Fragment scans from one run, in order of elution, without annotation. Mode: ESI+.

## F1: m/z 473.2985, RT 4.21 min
<peaks>
207.0570 808
235.1194 709
239.1586 686
240.1118 785
283.1786 671
284.1328 999
340.9500 900
349.1773 961
350.1694 671
358.9937 656
427.7133 808
435.2212 686
437.2501 892
437.2857 648
453.1932 823
454.0590 679
</peaks>

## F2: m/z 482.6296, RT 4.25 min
<peaks>
219.1036 547
243.1263 702
282.9592 510
305.1534 494
336.8497 547
347.1851 547
349.1777 999
372.9793 531
393.2140 829
409.3692 760
416.2039 542
461.3004 505
479.2491 654
</peaks>

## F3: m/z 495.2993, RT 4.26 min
<peaks>
196.0918 999
199.0999 413
420.7258 401
479.9817 433
481.2699 418
485.2620 421
</peaks>

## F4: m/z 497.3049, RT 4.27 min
<peaks>
166.0894 848
204.0722 513
349.1842 871
375.2053 924
393.2022 999
403.2043 528
419.2257 656
437.2377 781
472.2412 475
</peaks>

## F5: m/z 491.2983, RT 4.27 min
<peaks>
178.1234 894
188.1051 942
207.0881 560
234.8170 577
250.9456 577
251.0799 715
263.1207 658
284.1415 942
287.1354 690
333.9976 707
336.9676 650
372.0475 723
380.6913 658
383.0773 926
391.2116 641
396.1421 739
402.1960 601
437.2375 999
448.2324 634
489.2334 707
</peaks>

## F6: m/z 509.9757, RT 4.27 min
<peaks>
375.1957 999
393.2086 721
415.1425 637
435.2188 682
437.2354 620
481.2601 833
</peaks>

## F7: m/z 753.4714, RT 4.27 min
<peaks>
177.1099 434
199.1343 229
210.1194 423
221.1398 999
237.1329 142
243.1472 164
261.1361 133
265.1622 579
284.1757 201
298.1663 199
310.1958 304
311.2084 188
331.1667 238
341.1969 158
356.2417 171
364.9067 135
377.2148 144
391.2053 132
397.2501 343
423.2671 153
441.2727 311
463.2211 132
481.2685 144
509.2884 137
529.9386 140
544.0541 178
571.3129 185
623.0106 135
657.3696 231
685.3776 190
711.9571 370
735.1419 132
738.4725 165
740.5796 155
745.4121 210
</peaks>

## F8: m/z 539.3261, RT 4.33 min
<peaks>
177.1126 555
221.1385 464
306.1562 999
331.1736 827
349.1851 781
437.2398 450
463.2448 472
535.2856 564
</peaks>

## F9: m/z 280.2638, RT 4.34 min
<peaks>
179.1088 177
180.1365 101
203.1089 130
204.8907 76
219.0623 137
220.8367 121
233.0644 69
250.1314 105
263.1056 92
280.2678 999
</peaks>

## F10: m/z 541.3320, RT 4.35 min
<peaks>
166.0956 300
221.1370 583
262.1369 358
283.1746 424
287.1637 334
306.1624 284
349.1842 326
393.2089 999
410.1952 421
463.2553 321
479.2426 334
481.2634 334
</peaks>

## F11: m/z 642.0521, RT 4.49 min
<peaks>
177.1172 999
210.1168 251
220.1239 300
221.1382 511
233.1360 265
283.1925 253
370.1198 239
371.2316 413
371.4252 223
437.2387 520
441.0445 244
481.2650 509
490.2557 227
510.2234 338
525.2429 274
551.2956 244
563.4206 216
610.0128 235
639.3470 211
</peaks>

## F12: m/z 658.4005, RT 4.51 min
<peaks>
177.1120 999
178.1140 342
199.1237 568
221.1336 443
232.1269 669
265.1623 500
283.1743 701
311.2292 338
331.1704 781
332.1031 342
341.0330 379
344.0550 342
423.0637 411
431.2604 407
439.2422 346
480.1560 362
482.2609 479
499.8515 346
550.6351 346
561.8943 407
569.3111 556
577.1780 342
578.3035 338
588.9382 350
</peaks>

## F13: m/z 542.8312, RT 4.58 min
<peaks>
166.0863 429
168.1113 522
177.1117 999
199.1201 621
221.1350 755
232.1306 422
248.1105 414
262.1186 407
262.1455 448
265.1734 503
349.1775 503
375.1970 618
393.2060 559
405.2084 821
437.2294 570
450.7480 474
481.2560 962
525.2880 477
526.2906 537
535.2900 429
</peaks>

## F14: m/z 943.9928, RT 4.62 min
<peaks>
332.1464 113
407.9907 120
414.0183 146
418.8677 98
443.0042 146
464.8711 128
467.0359 119
492.9367 132
553.0368 102
553.0980 104
575.7455 195
576.1775 93
599.7752 95
609.1599 100
612.8477 104
634.8832 120
635.8318 115
662.9119 89
684.7784 98
701.8125 163
713.8360 124
717.5762 107
722.8907 80
734.1680 91
752.8242 104
764.8997 95
783.9048 76
814.3189 95
847.8026 95
850.9492 133
851.8721 107
856.9634 133
909.8429 106
910.2871 154
942.0413 169
944.0028 999
</peaks>

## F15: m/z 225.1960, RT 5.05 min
<peaks>
178.1129 143
184.1108 74
198.1418 114
210.0089 87
225.1960 999
</peaks>

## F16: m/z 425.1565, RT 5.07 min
<peaks>
199.1222 46
202.7874 142
215.0661 86
217.0825 53
223.1480 90
241.1429 195
244.0297 74
255.1292 90
255.1493 144
261.1254 126
267.0703 104
271.0899 111
274.1398 126
282.0695 193
283.1122 142
290.1302 281
290.2249 133
291.1507 165
299.1390 77
300.1200 111
305.1186 114
309.0662 130
323.1239 111
326.0676 163
327.2303 130
337.0861 137
339.0773 205
341.2423 153
351.2249 90
352.9944 139
353.1225 156
357.0371 95
386.0728 126
388.1669 119
406.1637 51
425.1611 999
</peaks>

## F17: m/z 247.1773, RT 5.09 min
<peaks>
174.0355 294
175.0437 263
186.0401 184
188.0562 291
200.0505 152
202.0704 999
202.1115 94
203.0669 230
221.1084 87
230.0601 262
231.0750 99
245.0178 77
</peaks>

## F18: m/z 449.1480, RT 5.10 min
<peaks>
181.0204 26
186.0923 38
210.0995 47
218.0986 32
218.9570 27
225.1954 35
225.2508 34
227.0414 34
231.0075 30
231.0752 27
239.0471 57
249.1001 27
257.2669 45
260.9941 99
290.0529 28
298.2171 30
303.0712 23
307.9879 26
322.0997 29
337.0263 999
338.0227 105
341.1725 38
344.9778 34
355.0331 75
356.0361 44
356.8146 31
357.2014 23
377.0845 28
382.9807 35
393.0822 570
394.0868 90
395.1001 44
403.0243 28
406.1344 29
409.1420 26
447.0596 30
</peaks>

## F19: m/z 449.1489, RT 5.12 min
<peaks>
175.0159 93
187.1485 30
191.1419 40
225.1961 37
226.2006 40
227.0474 28
238.1047 61
239.0054 64
239.0429 52
240.0539 25
246.0791 37
254.9861 48
259.1428 46
261.0005 35
262.1110 41
267.1097 50
273.1055 45
279.0809 54
285.1075 77
304.0169 33
307.0175 24
331.1244 40
332.0074 32
333.1613 31
337.0235 999
338.0300 125
338.1908 23
347.1426 39
353.0468 35
358.2579 34
377.0549 37
393.0916 469
394.0876 25
395.0927 57
407.9921 44
447.2739 33
</peaks>

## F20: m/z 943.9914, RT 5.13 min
<peaks>
339.2310 108
360.2488 141
364.1774 139
365.1568 181
366.7261 110
369.8398 153
372.9438 104
425.1592 205
426.8729 128
439.3528 352
446.0179 121
455.1924 128
471.0671 137
497.2114 131
514.8911 111
515.2174 100
523.2786 93
528.1829 148
567.1248 117
591.1568 131
597.4031 159
621.1931 104
630.1968 126
675.9456 95
694.7468 97
697.0476 153
734.9279 119
761.8674 150
797.1331 135
811.1857 163
824.3513 110
844.7965 99
872.9052 181
902.0189 144
914.4064 115
943.9999 999
</peaks>

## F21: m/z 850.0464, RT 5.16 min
<peaks>
221.0316 60
251.1289 116
397.1345 67
437.2346 68
460.1682 62
479.9776 55
501.4997 58
510.1061 58
557.2449 91
576.5132 58
578.1042 83
579.1126 57
597.9180 64
608.3508 122
626.1640 67
632.9838 67
675.9934 68
676.0948 79
689.6776 79
696.7190 67
697.7975 91
709.8756 66
722.6252 90
726.2484 59
727.2368 62
768.7874 58
772.9434 57
790.9862 62
791.6384 116
807.9999 999
809.0018 188
809.0668 62
809.4759 55
810.0110 101
829.3979 111
830.9490 58
</peaks>

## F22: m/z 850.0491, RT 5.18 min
<peaks>
203.1083 87
243.0899 91
265.1115 135
269.1722 139
270.1693 70
276.9555 98
298.1213 123
321.0228 87
332.0748 78
398.9875 73
425.2095 97
435.1322 106
456.1240 91
466.8941 85
467.7681 81
482.3483 90
491.1973 107
504.5660 90
527.2037 65
554.2042 72
575.0020 101
582.6352 88
597.0544 98
602.9465 128
603.0118 90
621.7375 95
629.8333 101
676.9816 85
735.0076 70
752.2377 87
759.8914 141
768.9155 85
778.7725 94
808.0056 999
809.0078 249
810.0092 116
</peaks>

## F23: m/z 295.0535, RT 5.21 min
<peaks>
173.1426 114
178.0041 360
178.9985 268
179.9987 218
189.9561 82
196.0060 999
197.0081 244
197.1347 76
209.1265 127
219.0190 48
230.9769 69
240.9699 73
248.1158 93
256.9708 122
276.1122 198
277.2198 80
</peaks>

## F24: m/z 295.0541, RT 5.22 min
<peaks>
171.1453 82
177.9976 374
179.9971 78
196.0051 999
216.1808 58
222.1089 85
233.0981 46
243.9912 75
248.1166 233
276.1024 70
280.1956 108
281.0493 83
282.0528 80
</peaks>

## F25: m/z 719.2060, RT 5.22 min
<peaks>
203.1042 71
247.0801 58
251.1332 73
281.0770 68
291.1030 50
306.1475 41
308.1741 81
309.0978 77
311.2213 53
336.9074 60
337.0088 38
344.1698 77
344.7874 47
373.1751 51
374.7837 43
374.9383 57
425.1577 999
426.1552 235
442.2256 58
459.0706 53
469.0969 87
505.9169 35
514.1038 38
527.0775 35
530.9918 67
534.8226 42
551.0955 50
556.8085 99
562.8662 86
572.9864 53
585.2420 71
589.2687 98
600.9547 42
661.0095 60
673.0815 78
702.2941 57
</peaks>

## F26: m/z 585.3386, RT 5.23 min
<peaks>
202.1099 519
216.1245 137
217.1268 47
225.2038 61
228.1217 56
246.9079 57
252.1456 77
274.8850 51
298.2049 129
324.2196 367
325.0634 61
325.2256 82
327.2030 48
360.1484 58
371.2215 999
372.2232 278
375.2426 78
377.1623 58
378.0569 52
380.0106 95
381.4405 56
397.2349 128
402.8278 72
409.1558 58
416.2218 95
420.8635 60
443.9267 58
468.9616 48
486.9067 66
513.2054 80
538.3295 54
539.2341 51
542.0972 63
571.3770 67
583.2145 56
585.3375 77
</peaks>

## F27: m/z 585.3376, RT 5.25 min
<peaks>
177.1181 63
184.1284 103
199.9993 124
202.1078 263
216.1272 638
217.1315 126
242.1379 123
257.1868 66
269.1178 89
284.1698 62
314.1613 111
324.2189 277
325.2344 90
327.2056 80
337.2044 72
338.9955 63
340.2085 63
351.2416 87
369.0859 62
371.2159 999
372.2204 191
386.2309 98
394.1145 63
395.0461 91
407.0989 107
426.0959 63
426.9196 69
449.1905 78
453.2964 91
482.1122 74
483.0916 97
485.2818 75
493.2647 90
498.1323 62
523.2180 88
585.3363 113
</peaks>

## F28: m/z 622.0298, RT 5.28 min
<peaks>
233.0735 115
237.0597 161
270.1812 138
296.8529 140
336.9627 122
343.0595 198
345.1643 147
351.9195 187
354.8873 166
363.2104 143
370.8095 196
393.2122 194
393.9608 112
396.7229 115
398.4668 182
409.1510 110
434.0441 184
438.1433 121
449.0143 145
457.9881 112
460.1059 152
461.0408 133
465.9823 142
468.9080 122
501.7287 145
521.3297 117
533.1239 115
539.9579 147
540.0007 192
548.9971 213
551.9658 117
556.3505 133
574.1048 114
575.3092 187
599.5137 112
622.0309 999
</peaks>

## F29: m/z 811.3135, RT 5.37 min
<peaks>
211.0617 28
267.1047 19
299.1216 23
315.1212 18
352.8483 17
354.1507 29
366.9100 23
376.9447 26
409.1633 185
410.1650 131
410.8741 19
425.1365 999
425.4760 43
426.1388 359
427.1389 172
428.1356 24
429.1369 32
429.1717 22
498.0728 39
517.1715 22
527.0574 18
588.0094 20
589.4478 31
612.1468 25
613.1439 21
636.5859 25
649.1490 23
650.0073 21
672.2029 29
681.2163 33
684.1246 25
708.9168 35
734.0875 32
754.9006 24
795.3000 28
807.9844 23
</peaks>

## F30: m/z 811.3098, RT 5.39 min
<peaks>
280.1273 26
285.1209 24
291.0262 22
403.0508 19
409.1606 163
410.1789 49
411.1630 22
411.9361 23
423.1770 19
425.1357 999
425.2384 21
426.1357 170
427.1361 76
427.4456 26
460.9452 34
474.1606 21
481.9066 29
483.1046 21
484.2121 31
491.8261 41
497.1379 22
499.0794 21
532.8749 29
584.8969 21
621.0844 28
633.1186 23
652.8965 28
667.1837 29
736.1917 20
738.2780 23
749.9138 30
758.7141 26
766.1163 21
773.0199 32
782.9236 20
808.4584 24
</peaks>

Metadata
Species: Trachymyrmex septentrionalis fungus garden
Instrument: maXis
Study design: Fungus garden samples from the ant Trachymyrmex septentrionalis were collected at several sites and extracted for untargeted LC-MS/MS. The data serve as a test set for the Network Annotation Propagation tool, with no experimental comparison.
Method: C18 reversed phase, ESI, maXis Q-TOF
Material: fungus garden
Extract: dichloromethane/methanol
Project: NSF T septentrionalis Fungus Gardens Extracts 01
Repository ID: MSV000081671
